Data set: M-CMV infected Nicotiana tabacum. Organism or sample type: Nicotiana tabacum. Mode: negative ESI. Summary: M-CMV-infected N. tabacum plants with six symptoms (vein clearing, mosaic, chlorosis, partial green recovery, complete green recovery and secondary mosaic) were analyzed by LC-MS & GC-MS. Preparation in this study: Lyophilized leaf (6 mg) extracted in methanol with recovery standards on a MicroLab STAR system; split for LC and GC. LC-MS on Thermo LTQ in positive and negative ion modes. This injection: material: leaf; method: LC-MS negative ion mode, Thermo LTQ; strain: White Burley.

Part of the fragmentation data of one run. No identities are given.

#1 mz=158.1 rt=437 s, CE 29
[
m=111.8 h=22
m=112.9 h=32
m=113.9 h=6
m=139.0 h=11
m=140.9 h=5
m=158.0 h=1000
]

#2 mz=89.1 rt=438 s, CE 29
[
m=87.9 h=59
m=88.8 h=1000
]

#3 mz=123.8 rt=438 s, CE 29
[
m=59.8 h=43
m=61.7 h=1000
m=79.0 h=71
m=79.7 h=650
m=104.7 h=51
m=123.8 h=431
]

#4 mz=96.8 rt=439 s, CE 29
[
m=52.6 h=38
m=96.8 h=1000
]

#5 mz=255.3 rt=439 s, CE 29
[
m=114.0 h=36
m=132.9 h=32
m=183.0 h=40
m=209.2 h=46
m=211.1 h=176
m=224.0 h=65
m=231.1 h=24
m=237.3 h=397
m=238.5 h=33
m=240.9 h=178
m=241.9 h=284
m=246.8 h=67
m=251.4 h=89
m=255.3 h=1000
]

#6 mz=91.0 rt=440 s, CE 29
[
m=73.0 h=1
m=90.8 h=1000
]

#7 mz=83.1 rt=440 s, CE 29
[
m=82.8 h=1000
]

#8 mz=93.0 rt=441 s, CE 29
[
m=74.0 h=3
m=92.7 h=1000
]

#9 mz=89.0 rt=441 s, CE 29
[
m=87.9 h=76
m=88.8 h=1000
]

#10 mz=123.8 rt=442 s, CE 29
[
m=61.1 h=53
m=61.7 h=1000
m=79.6 h=778
m=91.7 h=46
m=123.9 h=536
]

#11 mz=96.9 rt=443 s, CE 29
[
m=52.7 h=38
m=96.8 h=1000
]

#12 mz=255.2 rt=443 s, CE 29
[
m=88.4 h=26
m=99.7 h=26
m=159.8 h=106
m=195.2 h=127
m=211.0 h=98
m=225.9 h=46
m=237.1 h=284
m=238.2 h=70
m=239.2 h=47
m=241.3 h=114
m=242.1 h=39
m=244.7 h=60
m=245.8 h=48
m=255.3 h=1000
]

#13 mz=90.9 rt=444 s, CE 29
[
m=59.0 h=1
m=59.9 h=1
m=70.9 h=1
m=90.6 h=1000
]

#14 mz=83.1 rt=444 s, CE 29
[
m=82.7 h=1000
]

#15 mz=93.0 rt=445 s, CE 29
[
m=72.9 h=3
m=74.0 h=5
m=74.9 h=1
m=90.9 h=1
m=92.8 h=1000
]

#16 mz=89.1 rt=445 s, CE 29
[
m=88.3 h=349
m=88.9 h=1000
]

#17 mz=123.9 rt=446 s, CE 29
[
m=61.8 h=1000
m=79.5 h=835
m=104.9 h=52
m=123.8 h=547
]

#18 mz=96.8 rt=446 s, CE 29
[
m=52.7 h=34
m=96.6 h=1000
]

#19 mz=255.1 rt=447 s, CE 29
[
m=163.3 h=46
m=182.0 h=48
m=195.1 h=67
m=209.2 h=42
m=210.1 h=51
m=211.1 h=108
m=220.6 h=74
m=221.9 h=60
m=223.0 h=49
m=228.9 h=40
m=237.1 h=489
m=238.2 h=40
m=240.9 h=59
m=255.1 h=1000
]

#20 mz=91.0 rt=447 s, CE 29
[
m=70.9 h=1
m=72.9 h=1
m=90.7 h=1000
]

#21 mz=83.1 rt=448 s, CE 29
[
m=82.8 h=1000
]

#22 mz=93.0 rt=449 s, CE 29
[
m=73.9 h=4
m=92.8 h=1000
]

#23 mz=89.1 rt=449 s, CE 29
[
m=70.9 h=1000
]

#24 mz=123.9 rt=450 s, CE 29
[
m=61.8 h=1000
m=79.0 h=107
m=79.7 h=528
m=104.8 h=50
m=124.0 h=453
]

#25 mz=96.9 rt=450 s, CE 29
[
m=52.6 h=37
m=96.7 h=1000
]
